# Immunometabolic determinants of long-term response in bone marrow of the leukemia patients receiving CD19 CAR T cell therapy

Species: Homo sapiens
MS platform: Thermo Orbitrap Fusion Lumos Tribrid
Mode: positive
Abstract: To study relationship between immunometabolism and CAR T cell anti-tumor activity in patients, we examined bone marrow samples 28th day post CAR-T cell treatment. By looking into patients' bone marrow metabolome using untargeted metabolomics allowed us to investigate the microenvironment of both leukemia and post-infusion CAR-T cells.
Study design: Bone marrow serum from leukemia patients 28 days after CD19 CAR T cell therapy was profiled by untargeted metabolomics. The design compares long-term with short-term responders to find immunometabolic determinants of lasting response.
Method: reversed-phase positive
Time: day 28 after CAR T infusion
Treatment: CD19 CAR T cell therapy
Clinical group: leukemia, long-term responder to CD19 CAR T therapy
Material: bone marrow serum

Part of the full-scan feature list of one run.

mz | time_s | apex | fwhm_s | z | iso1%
274.165 | 614 | 8.2e5 | 4 | - | -
697.503 | 615 | 2.8e6 | 8 | - | -
631.943 | 615 | 1.0e6 | 7 | - | -
698.004 | 615 | 9.2e5 | 6 | - | -
421.256 | 615 | 8.6e5 | 27 | - | -
508.857 | 615 | 7.8e5 | 6 | - | -
110.020 | 615 | 7.8e5 | 12 | - | -
178.290 | 615 | 3.1e6 | 5 | - | -
994.724 | 615 | 2.2e6 | 7 | 1 | 54
677.463 | 615 | 1.1e6 | 9 | - | -
772.871 | 615 | 1.0e6 | 10 | - | -
739.182 | 615 | 9.9e5 | 14 | - | -
698.977 | 615 | 9.6e5 | 10 | - | -
886.619 | 615 | 8.4e5 | 8 | - | -
124.087 | 616 | 2.0e6 | 6 | - | -
772.534 | 616 | 1.6e6 | 5 | - | -
715.744 | 616 | 1.3e6 | 7 | - | -
733.511 | 616 | 8.7e5 | 3 | - | -
805.558 | 616 | 7.8e5 | 9 | - | -
850.585 | 616 | 7.8e5 | 7 | - | -
642.698 | 616 | 7.7e5 | 9 | - | -
769.546 | 616 | 4.9e6 | 8 | 2 | 89
355.284 | 616 | 2.7e6 | 2 | - | -
597.092 | 616 | 2.4e6 | 7 | - | -
709.497 | 616 | 2.0e6 | 7 | 3 | 73
395.277 | 616 | 1.9e6 | 2 | - | -
497.866 | 616 | 1.7e6 | 9 | 2 | 55
792.561 | 616 | 1.5e6 | 10 | - | -
112.520 | 616 | 1.5e6 | 12 | - | -
661.134 | 616 | 1.4e6 | 9 | - | -
411.326 | 616 | 1.4e6 | 3 | - | -
595.168 | 616 | 1.4e6 | 6 | - | -
665.973 | 616 | 1.4e6 | 9 | 2 | 76
429.336 | 616 | 1.3e6 | 2 | - | -
864.606 | 616 | 1.3e6 | 7 | - | -
787.879 | 616 | 9.5e5 | 5 | - | -
642.949 | 616 | 8.4e5 | 7 | - | -
178.286 | 617 | 2.1e6 | 3 | - | -
570.913 | 617 | 1.7e6 | 6 | 2 | 85
690.477 | 617 | 1.3e6 | 9 | - | -
676.964 | 617 | 9.0e5 | 7 | - | -
548.800 | 618 | 4.6e6 | 5 | 2 | 67
1039.671 | 618 | 2.6e6 | 4 | 1 | 45
694.821 | 618 | 1.8e6 | 8 | - | -
645.790 | 618 | 1.8e6 | 9 | 3 | 118
723.838 | 618 | 1.7e6 | 9 | - | -
658.510 | 618 | 1.2e6 | 6 | - | -
562.400 | 618 | 9.8e5 | 8 | - | -
542.322 | 618 | 5.1e6 | 5 | 1 | 32
548.300 | 618 | 2.9e6 | 5 | - | -
582.415 | 618 | 2.6e6 | 7 | 3 | 67
576.760 | 618 | 1.0e6 | 4 | - | -
787.211 | 618 | 8.7e5 | 9 | - | -
771.051 | 618 | 7.7e5 | 6 | - | -
482.324 | 619 | 3.6e6 | 5 | 1 | 25
340.095 | 619 | 2.0e6 | 6 | - | -
631.114 | 619 | 2.0e6 | 9 | 3 | 109
567.740 | 619 | 1.7e6 | 9 | 3 | 95
339.596 | 619 | 1.1e6 | 6 | - | -
519.042 | 619 | 9.0e5 | 7 | - | -
810.559 | 619 | 8.2e5 | 3 | - | -
804.603 | 619 | 4.5e6 | 7 | 1 | 41
709.163 | 619 | 2.5e6 | 8 | 1 | 33
950.698 | 619 | 2.5e6 | 5 | 1 | 51
616.773 | 619 | 2.4e6 | 7 | - | -
694.487 | 619 | 2.1e6 | 7 | - | -
695.156 | 619 | 1.4e6 | 8 | - | -
743.185 | 619 | 1.4e6 | 10 | - | -
680.480 | 619 | 1.3e6 | 8 | - | -
842.593 | 619 | 1.3e6 | 11 | 2 | 131
475.853 | 619 | 1.3e6 | 6 | 2 | 47
757.860 | 619 | 1.2e6 | 12 | 3 | 112
704.738 | 619 | 1.1e6 | 8 | - | -
622.265 | 619 | 1.1e6 | 6 | - | -
643.961 | 619 | 1.0e6 | 6 | 2 | 116
581.904 | 619 | 1.0e6 | 7 | - | -
865.108 | 619 | 1.0e6 | 10 | - | -
730.256 | 619 | 9.7e5 | 14 | - | -
620.685 | 619 | 9.6e5 | 8 | - | -
715.996 | 619 | 8.1e5 | 8 | - | -
217.105 | 619 | 7.7e5 | 3 | - | -
484.366 | 620 | 3.6e6 | 6 | 2 | 57
101.509 | 620 | 2.5e6 | 101 | - | -
679.812 | 620 | 1.9e6 | 6 | - | -
340.594 | 620 | 1.6e6 | 7 | 2 | 60
549.400 | 620 | 1.5e6 | 3 | - | -
743.853 | 620 | 1.3e6 | 7 | - | -
712.489 | 620 | 9.0e5 | 5 | - | -
668.464 | 620 | 8.9e5 | 7 | - | -
741.262 | 620 | 8.9e5 | 4 | - | -
713.487 | 620 | 8.5e5 | 7 | - | -
722.500 | 620 | 1.3e6 | 12 | - | -
678.970 | 620 | 8.4e5 | 14 | - | -
227.201 | 621 | 2.4e6 | 3 | - | -
766.531 | 621 | 1.4e6 | 11 | 1 | 54
792.218 | 621 | 1.1e6 | 8 | - | -
654.951 | 621 | 1.0e6 | 6 | - | -
668.215 | 621 | 1.0e6 | 11 | - | -
679.221 | 621 | 1.0e6 | 4 | - | -
387.142 | 621 | 9.5e5 | 2 | - | -
255.084 | 622 | 3.1e6 | 3 | - | -
178.288 | 622 | 2.6e6 | 4 | - | -
548.900 | 622 | 1.4e6 | 7 | - | -
813.684 | 622 | 1.3e6 | 14 | - | -
570.355 | 622 | 3.0e6 | 6 | 1 | 38
785.588 | 622 | 2.6e6 | 78 | - | -
616.438 | 622 | 2.6e6 | 6 | - | -
820.580 | 622 | 2.1e6 | 7 | 2 | 71
653.477 | 622 | 2.0e6 | 8 | 2 | 47
609.678 | 622 | 1.5e6 | 5 | - | -
553.065 | 622 | 1.5e6 | 9 | 3 | 123
675.543 | 622 | 1.4e6 | 70 | - | -
635.451 | 622 | 1.1e6 | 3 | - | -
799.571 | 622 | 1.1e6 | 9 | - | -
752.519 | 622 | 1.1e6 | 8 | - | -
692.472 | 622 | 9.2e5 | 5 | - | -
609.427 | 622 | 9.1e5 | 12 | 2 | 58
634.945 | 622 | 8.3e5 | 7 | - | -
538.390 | 622 | 8.1e5 | 10 | - | -
683.471 | 622 | 8.1e5 | 3 | - | -
665.137 | 623 | 1.9e6 | 6 | - | -
680.146 | 623 | 1.8e6 | 7 | - | -
743.519 | 623 | 1.7e6 | 7 | - | -
538.724 | 623 | 1.6e6 | 5 | - | -
634.451 | 623 | 1.5e6 | 3 | - | -
761.581 | 623 | 1.3e6 | 8 | - | -
462.353 | 623 | 1.0e6 | 5 | - | -
667.964 | 623 | 9.6e5 | 10 | - | -
741.510 | 623 | 9.5e5 | 16 | - | -
659.460 | 623 | 7.8e5 | 4 | - | -
590.426 | 623 | 1.5e6 | 3 | - | -
617.108 | 623 | 1.0e6 | 8 | - | -
102.509 | 623 | 8.7e5 | 37 | - | -
633.438 | 623 | 8.3e5 | 6 | - | -
657.459 | 623 | 7.8e5 | 11 | - | -
546.400 | 624 | 1.4e6 | 5 | - | -
682.725 | 624 | 1.3e6 | 9 | - | -
682.472 | 624 | 9.7e5 | 9 | - | -
734.503 | 624 | 9.3e5 | 7 | - | -
893.627 | 624 | 8.4e5 | 9 | 2 | 104
730.005 | 624 | 8.2e5 | 10 | 2 | 121
703.507 | 624 | 4.7e6 | 9 | 2 | 68
760.577 | 624 | 4.3e6 | 10 | - | -
535.400 | 624 | 3.8e6 | 9 | 2 | 64
906.671 | 624 | 2.4e6 | 6 | 1 | 40
339.289 | 624 | 1.8e6 | 4 | - | -
587.421 | 624 | 1.4e6 | 5 | - | -
777.206 | 624 | 1.1e6 | 3 | - | -
800.580 | 624 | 1.1e6 | 24 | - | -
621.947 | 624 | 1.0e6 | 6 | 2 | 97
798.567 | 625 | 2.9e6 | 9 | 2 | 75
713.835 | 625 | 1.4e6 | 12 | 3 | 125
632.937 | 625 | 9.9e5 | 6 | - | -
646.202 | 625 | 9.5e5 | 11 | - | -
693.984 | 625 | 9.4e5 | 7 | - | -
598.672 | 625 | 7.8e5 | 10 | - | -
115.964 | 625 | 3.6e6 | 26 | - | -
665.471 | 625 | 1.8e6 | 10 | 3 | 61
728.506 | 625 | 1.7e6 | 9 | 3 | 98
311.163 | 625 | 1.4e6 | 15 | - | -
166.989 | 625 | 1.2e6 | 60 | - | -
715.490 | 625 | 1.1e6 | 13 | - | -
502.374 | 625 | 9.4e5 | 5 | - | -
526.887 | 625 | 8.9e5 | 7 | - | -
536.403 | 625 | 8.7e5 | 6 | - | -
120.025 | 625 | 7.8e5 | 4 | - | -
651.466 | 625 | 7.7e5 | 11 | - | -
608.448 | 626 | 4.6e6 | 8 | 2 | 71
438.298 | 626 | 2.4e6 | 4 | 1 | 31
719.498 | 626 | 1.8e6 | 7 | - | -
651.130 | 626 | 1.6e6 | 7 | - | -
635.195 | 626 | 1.1e6 | 10 | - | -
377.166 | 626 | 8.7e5 | 20 | - | -
228.232 | 627 | 3.7e6 | 3 | - | -
178.290 | 627 | 2.8e6 | 2 | - | -
601.764 | 627 | 1.7e6 | 9 | 3 | 82
682.498 | 627 | 1.6e6 | 8 | - | -
693.732 | 627 | 1.2e6 | 7 | - | -
731.102 | 627 | 7.8e5 | 5 | - | -
124.087 | 627 | 2.6e6 | 4 | - | -
699.159 | 627 | 1.5e6 | 11 | 3 | 110
696.984 | 627 | 8.5e5 | 7 | - | -
380.300 | 627 | 8.4e5 | 5 | - | -
291.890 | 627 | 7.8e5 | 41 | - | -
681.494 | 628 | 5.0e6 | 7 | 2 | 62
776.555 | 628 | 3.4e6 | 7 | 2 | 66
747.857 | 628 | 1.3e6 | 11 | 3 | 99
671.719 | 628 | 9.6e5 | 12 | - | -
599.935 | 628 | 8.5e5 | 8 | - | -
636.120 | 628 | 1.7e6 | 9 | 3 | 73
650.461 | 628 | 1.7e6 | 9 | 3 | 87
685.152 | 628 | 1.2e6 | 10 | - | -
849.601 | 628 | 1.1e6 | 7 | 2 | 125
587.757 | 628 | 1.1e6 | 5 | - | -
403.136 | 628 | 1.0e6 | 6 | - | -
513.387 | 629 | 2.1e6 | 6 | 2 | 79
637.494 | 629 | 1.9e6 | 2 | - | -
862.645 | 629 | 1.6e6 | 5 | 1 | 49
292.888 | 629 | 1.6e6 | 36 | - | -
762.532 | 629 | 1.6e6 | 7 | 3 | 71
587.088 | 629 | 1.3e6 | 12 | - | -
269.248 | 629 | 1.1e6 | 2 | - | -
739.506 | 629 | 9.4e5 | 8 | - | -
332.207 | 629 | 9.0e5 | 23 | - | -
764.518 | 629 | 8.8e5 | 3 | - | -
655.054 | 629 | 8.1e5 | 6 | - | -
731.500 | 629 | 7.8e5 | 6 | - | -
754.540 | 630 | 3.5e6 | 8 | 1 | 39
311.662 | 630 | 2.6e6 | 10 | 2 | 42
572.413 | 630 | 1.8e6 | 6 | 3 | 76
320.168 | 630 | 1.1e6 | 5 | - | -
796.889 | 630 | 1.0e6 | 7 | - | -
660.962 | 630 | 9.3e5 | 12 | - | -
141.989 | 630 | 8.1e5 | 62 | - | -
1008.740 | 630 | 8.0e5 | 6 | - | -
586.434 | 630 | 4.0e6 | 6 | 1 | 13
803.599 | 630 | 3.1e6 | 51 | - | -
334.912 | 630 | 2.1e6 | 33 | - | -
684.480 | 630 | 1.8e6 | 10 | - | -
644.494 | 630 | 1.2e6 | 4 | 1 | 50
716.493 | 630 | 1.1e6 | 15 | 2 | 64
659.482 | 631 | 4.6e6 | 6 | 2 | 60
178.288 | 631 | 3.0e6 | 3 | - | -
635.786 | 631 | 1.8e6 | 7 | - | -
293.886 | 631 | 1.6e6 | 21 | - | -
112.519 | 631 | 1.5e6 | 6 | - | -
660.713 | 631 | 1.4e6 | 3 | - | -
722.500 | 631 | 1.4e6 | 11 | - | -
627.295 | 631 | 1.2e6 | 16 | - | -
333.914 | 631 | 1.0e6 | 15 | - | -
781.880 | 631 | 9.3e5 | 11 | - | -
707.990 | 631 | 9.3e5 | 7 | - | -
460.290 | 631 | 9.0e5 | 11 | - | -
506.360 | 631 | 8.9e5 | 9 | - | -
682.973 | 631 | 8.7e5 | 8 | - | -
556.442 | 631 | 1.9e6 | 4 | - | -
600.468 | 631 | 1.5e6 | 4 | 1 | 44
208.015 | 631 | 1.4e6 | 42 | - | -
757.520 | 631 | 1.3e6 | 9 | - | -
613.183 | 631 | 8.4e5 | 6 | - | -
755.043 | 632 | 2.4e6 | 9 | - | -
586.936 | 632 | 2.0e6 | 9 | - | -
733.850 | 632 | 1.5e6 | 10 | - | -
699.828 | 632 | 1.3e6 | 11 | - | -
786.593 | 632 | 1.1e6 | 58 | - | -
612.931 | 632 | 1.0e6 | 4 | - | -
797.222 | 632 | 1.0e6 | 7 | 3 | 83
697.237 | 632 | 9.1e5 | 7 | - | -
670.478 | 632 | 9.0e5 | 5 | - | -
577.921 | 632 | 8.7e5 | 6 | - | -
734.185 | 632 | 8.3e5 | 4 | - | -
672.465 | 632 | 8.3e5 | 11 | - | -
827.593 | 632 | 2.2e6 | 10 | 2 | 65
621.110 | 632 | 1.9e6 | 7 | 3 | 83
670.143 | 632 | 1.8e6 | 8 | - | -
675.470 | 632 | 1.8e6 | 8 | - | -
178.291 | 632 | 1.5e6 | 4 | - | -
649.455 | 632 | 1.1e6 | 10 | 2 | 83
796.553 | 632 | 9.8e5 | 3 | - | -
763.201 | 632 | 8.1e5 | 9 | - | -
228.232 | 633 | 3.6e6 | 3 | - | -
732.528 | 633 | 2.4e6 | 8 | 2 | 88
512.415 | 633 | 1.9e6 | 4 | - | -
442.272 | 633 | 1.9e6 | 2 | 2 | 78
441.772 | 633 | 1.8e6 | 3 | - | -
684.818 | 633 | 1.8e6 | 9 | - | -
655.468 | 633 | 1.7e6 | 6 | - | -
782.214 | 633 | 1.6e6 | 3 | 3 | 70
606.770 | 633 | 1.5e6 | 8 | - | -
491.374 | 633 | 1.4e6 | 6 | - | -
719.175 | 633 | 1.2e6 | 6 | - | -
724.498 | 633 | 1.1e6 | 9 | - | -
557.737 | 633 | 1.1e6 | 10 | 3 | 80
964.714 | 633 | 1.0e6 | 4 | - | -
508.101 | 633 | 9.9e5 | 2 | - | -
778.529 | 633 | 9.1e5 | 6 | - | -
114.017 | 633 | 8.6e5 | 53 | - | -
221.117 | 633 | 5.4e6 | 3 | - | -
190.999 | 633 | 4.4e6 | 3 | - | -
221.616 | 633 | 4.3e6 | 3 | - | -
564.421 | 633 | 2.4e6 | 7 | 2 | 56
222.114 | 633 | 1.9e6 | 3 | - | -
718.506 | 633 | 1.8e6 | 12 | 2 | 48
190.001 | 633 | 1.8e6 | 3 | - | -
733.182 | 633 | 1.7e6 | 8 | 3 | 140
468.389 | 633 | 1.6e6 | 5 | - | -
211.206 | 633 | 1.2e6 | 2 | - | -
733.906 | 633 | 9.7e5 | 11 | - | -
850.596 | 633 | 9.6e5 | 11 | - | -
549.128 | 633 | 8.4e5 | 2 | - | -
669.809 | 634 | 1.9e6 | 7 | - | -
540.535 | 634 | 1.4e6 | 2 | - | -
713.491 | 634 | 1.4e6 | 9 | - | -
734.006 | 634 | 1.3e6 | 16 | - | -
592.094 | 634 | 1.3e6 | 6 | 3 | 54
722.753 | 634 | 1.1e6 | 10 | - | -
781.553 | 634 | 1.1e6 | 16 | - | -
686.229 | 634 | 1.1e6 | 6 | - | -
686.476 | 634 | 1.0e6 | 10 | - | -
638.446 | 634 | 9.9e5 | 14 | - | -
801.552 | 634 | 9.5e5 | 5 | - | -
655.802 | 634 | 8.9e5 | 8 | - | -
742.712 | 634 | 8.8e5 | 6 | - | -
818.620 | 634 | 8.6e5 | 6 | - | -
746.509 | 634 | 8.3e5 | 11 | - | -
113.017 | 635 | 2.5e6 | 95 | - | -
655.133 | 635 | 1.9e6 | 5 | - | -
705.482 | 635 | 1.2e6 | 7 | - | -
217.105 | 635 | 1.0e6 | 21 | - | -
760.520 | 635 | 9.0e5 | 10 | - | -
397.331 | 635 | 8.5e5 | 5 | - | -
637.468 | 635 | 2.6e6 | 7 | 2 | 61
431.264 | 635 | 1.6e6 | 2 | - | -
424.363 | 635 | 1.5e6 | 5 | - | -
805.574 | 635 | 1.5e6 | 7 | 2 | 157
453.246 | 635 | 1.2e6 | 3 | - | -
178.289 | 636 | 3.5e6 | 4 | - | -
718.841 | 636 | 1.9e6 | 7 | - | -
606.435 | 636 | 1.4e6 | 6 | - | -
638.948 | 636 | 1.2e6 | 6 | - | -
112.519 | 636 | 1.1e6 | 3 | - | -
616.686 | 636 | 9.5e5 | 5 | - | -
758.854 | 636 | 9.2e5 | 5 | - | -
464.313 | 636 | 8.5e5 | 2 | - | -
878.621 | 636 | 8.3e5 | 5 | - | -
759.021 | 636 | 8.1e5 | 2 | - | -
711.745 | 636 | 8.1e5 | 7 | - | -
709.988 | 636 | 8.0e5 | 6 | - | -
124.087 | 636 | 3.0e6 | 10 | - | -
710.515 | 636 | 2.5e6 | 6 | 2 | 60
810.600 | 636 | 2.4e6 | 78 | - | -
763.524 | 636 | 1.9e6 | 7 | - | -
711.992 | 636 | 1.3e6 | 12 | - | -
350.290 | 636 | 1.2e6 | 5 | - | -
640.456 | 636 | 1.1e6 | 7 | - | -
723.004 | 636 | 9.7e5 | 4 | - | -
748.018 | 636 | 9.5e5 | 6 | - | -
740.509 | 636 | 9.5e5 | 4 | - | -
767.872 | 636 | 9.1e5 | 7 | - | -
763.124 | 636 | 9.0e5 | 8 | - | -
675.222 | 636 | 8.7e5 | 15 | 2 | 71
824.571 | 636 | 8.6e5 | 3 | - | -
857.111 | 636 | 8.0e5 | 7 | - | -
678.472 | 637 | 1.6e6 | 16 | - | -
830.569 | 637 | 1.2e6 | 17 | - | -
727.497 | 637 | 1.0e6 | 5 | - | -
685.473 | 637 | 9.1e5 | 8 | - | -
767.538 | 637 | 1.5e6 | 6 | - | -
591.760 | 638 | 1.5e6 | 7 | - | -
542.408 | 638 | 1.3e6 | 9 | - | -
627.440 | 638 | 1.1e6 | 6 | - | -
664.216 | 638 | 1.1e6 | 8 | - | -
394.316 | 638 | 9.7e5 | 15 | - | -
722.099 | 638 | 8.5e5 | 5 | - | -
615.455 | 639 | 1.9e6 | 7 | 2 | 69
783.562 | 639 | 1.7e6 | 7 | 2 | 97
112.519 | 639 | 1.3e6 | 6 | - | -
773.532 | 639 | 9.9e5 | 7 | - | -
101.011 | 639 | 9.1e5 | 17 | - | -
777.535 | 639 | 8.8e5 | 4 | - | -
761.516 | 639 | 8.6e5 | 4 | - | -
759.527 | 639 | 7.7e5 | 11 | - | -
703.831 | 639 | 1.6e6 | 7 | 3 | 102
752.526 | 639 | 1.3e6 | 8 | 3 | 124
640.792 | 639 | 1.2e6 | 8 | 3 | 60
719.663 | 639 | 8.3e5 | 4 | - | -
801.228 | 639 | 8.3e5 | 6 | - | -
764.521 | 639 | 8.2e5 | 5 | - | -
761.549 | 640 | 1.4e6 | 9 | - | -
738.188 | 640 | 1.4e6 | 9 | 3 | 96
775.531 | 640 | 1.3e6 | 15 | - | -
737.263 | 640 | 9.7e5 | 8 | - | -
768.528 | 640 | 9.0e5 | 3 | - | -
652.958 | 640 | 8.1e5 | 4 | - | -
642.452 | 640 | 8.0e5 | 7 | - | -
737.512 | 640 | 1.7e6 | 2 | - | -
689.488 | 640 | 1.6e6 | 11 | - | -
736.506 | 640 | 1.5e6 | 3 | 2 | 49
700.488 | 640 | 1.2e6 | 7 | - | -
625.782 | 640 | 1.1e6 | 4 | 3 | 125
744.012 | 640 | 1.1e6 | 7 | - | -
785.542 | 640 | 1.1e6 | 12 | - | -
709.485 | 640 | 1.1e6 | 4 | - | -
748.269 | 640 | 9.4e5 | 8 | - | -
577.084 | 640 | 8.4e5 | 7 | 3 | 103
810.558 | 640 | 8.0e5 | 6 | - | -
856.609 | 640 | 7.9e5 | 5 | - | -
319.284 | 641 | 3.2e6 | 3 | - | -
178.288 | 641 | 2.5e6 | 3 | - | -
336.311 | 641 | 2.4e6 | 4 | - | -
463.131 | 641 | 1.9e6 | 3 | - | -
380.337 | 641 | 1.2e6 | 4 | - | -
700.740 | 641 | 1.1e6 | 7 | - | -
751.351 | 641 | 9.4e5 | 6 | - | -
698.482 | 641 | 8.6e5 | 7 | - | -
570.355 | 641 | 2.2e6 | 7 | - | -
371.101 | 641 | 2.1e6 | 2 | - | -
223.064 | 641 | 1.6e6 | 3 | - | -
364.342 | 641 | 1.6e6 | 3 | - | -
355.070 | 641 | 1.5e6 | 2 | - | -
